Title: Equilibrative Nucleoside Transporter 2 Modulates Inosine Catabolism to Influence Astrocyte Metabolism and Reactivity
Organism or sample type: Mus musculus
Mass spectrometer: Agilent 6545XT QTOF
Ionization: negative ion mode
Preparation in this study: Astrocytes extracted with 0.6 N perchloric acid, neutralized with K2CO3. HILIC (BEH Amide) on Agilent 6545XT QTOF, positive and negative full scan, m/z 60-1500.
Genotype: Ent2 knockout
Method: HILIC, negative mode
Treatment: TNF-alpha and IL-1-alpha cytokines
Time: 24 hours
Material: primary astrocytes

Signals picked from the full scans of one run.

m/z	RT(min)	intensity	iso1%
201.0	3.11	1.1e3	-
217.0	3.12	1.5e3	-
114.1	3.13	1.2e3	-
135.0	3.14	4.0e2	-
181.1	3.15	7.3e2	-
154.9	3.15	6.5e2	-
187.1	3.18	5.6e2	-
173.0	3.19	9.8e2	-
61.0	3.24	4.1e2	-
119.0	3.25	4.6e3	-
95.0	3.25	8.7e2	-
350.9	3.25	6.5e2	-
392.9	3.26	2.6e3	-
294.9	3.26	1.4e3	-
546.8	3.26	5.3e2	-
141.0	3.27	3.0e3	-
490.9	3.27	1.9e3	-
394.9	3.27	8.4e2	-
159.0	3.27	7.8e2	-
492.9	3.27	6.3e2	-
644.8	3.27	5.9e2	-
115.0	3.28	1.2e3	-
742.8	3.28	6.3e2	-
408.9	3.29	4.9e3	7
310.9	3.29	3.0e3	-
590.8	3.29	1.5e3	-
687.8	3.29	6.0e2	-
840.7	3.29	5.8e2	-
506.9	3.29	4.1e3	-
588.8	3.29	3.7e3	10
606.9	3.29	1.1e3	-
903.7	3.29	4.2e2	-
312.9	3.30	6.4e2	-
686.8	3.31	5.9e3	-
508.9	3.31	1.3e3	-
984.7	3.31	8.7e2	-
784.8	3.32	4.7e3	15
604.9	3.32	2.6e3	11
883.8	3.32	6.8e2	-
788.8	3.32	6.2e2	-
690.8	3.32	5.1e2	-
507.9	3.32	3.9e2	-
688.8	3.33	2.6e3	-
884.8	3.33	2.3e3	-
982.7	3.34	2.7e3	20
882.8	3.34	3.3e3	-
981.7	3.34	9.2e2	-
1079.7	3.34	4.7e2	-
1176.7	3.35	7.9e2	-
786.8	3.36	2.4e3	-
886.8	3.36	6.2e2	-
1274.7	3.36	4.8e2	-
885.8	3.36	3.9e2	-
980.7	3.37	3.5e3	-
1080.7	3.38	1.5e3	24
1082.7	3.38	5.0e2	-
159.0	3.39	1.8e4	-
1078.7	3.39	1.5e3	-
1177.7	3.40	4.0e2	-
1178.7	3.41	8.4e2	-
59.0	3.42	1.8e5	1
990.8	3.42	4.8e2	-
157.0	3.43	4.1e5	-
646.9	3.43	5.4e4	8
160.0	3.43	7.0e2	-
355.9	3.44	1.0e3	-
648.9	3.44	1.8e4	-
744.9	3.45	3.7e4	-
257.0	3.45	2.8e3	-
650.9	3.45	2.1e3	-
552.9	3.46	1.2e3	-
453.9	3.49	1.5e3	-
944.8	3.50	1.1e3	-
845.8	3.51	1.3e3	-
1088.8	3.51	5.1e2	-
1276.7	3.51	5.1e2	-
450.9	3.52	1.1e5	-
842.8	3.52	1.9e4	11
354.9	3.52	1.5e4	-
942.8	3.52	4.8e3	-
1235.7	3.52	6.2e2	-
1186.7	3.52	4.6e2	-
158.0	3.53	1.0e4	-
1039.8	3.53	1.2e3	-
352.9	3.53	1.1e5	-
255.0	3.53	2.7e4	-
746.8	3.53	1.5e4	-
844.8	3.53	9.2e3	-
745.9	3.53	3.2e3	-
748.8	3.53	2.0e3	-
1138.8	3.53	1.2e3	35
846.8	3.54	1.5e3	-
1236.7	3.54	1.0e3	-
1234.7	3.54	8.0e2	-
943.8	3.55	8.9e2	-
356.9	3.55	7.9e2	-
1187.7	3.55	4.7e2	70
548.9	3.56	4.7e4	7
1040.8	3.56	2.5e3	27
1334.7	3.56	5.2e2	-
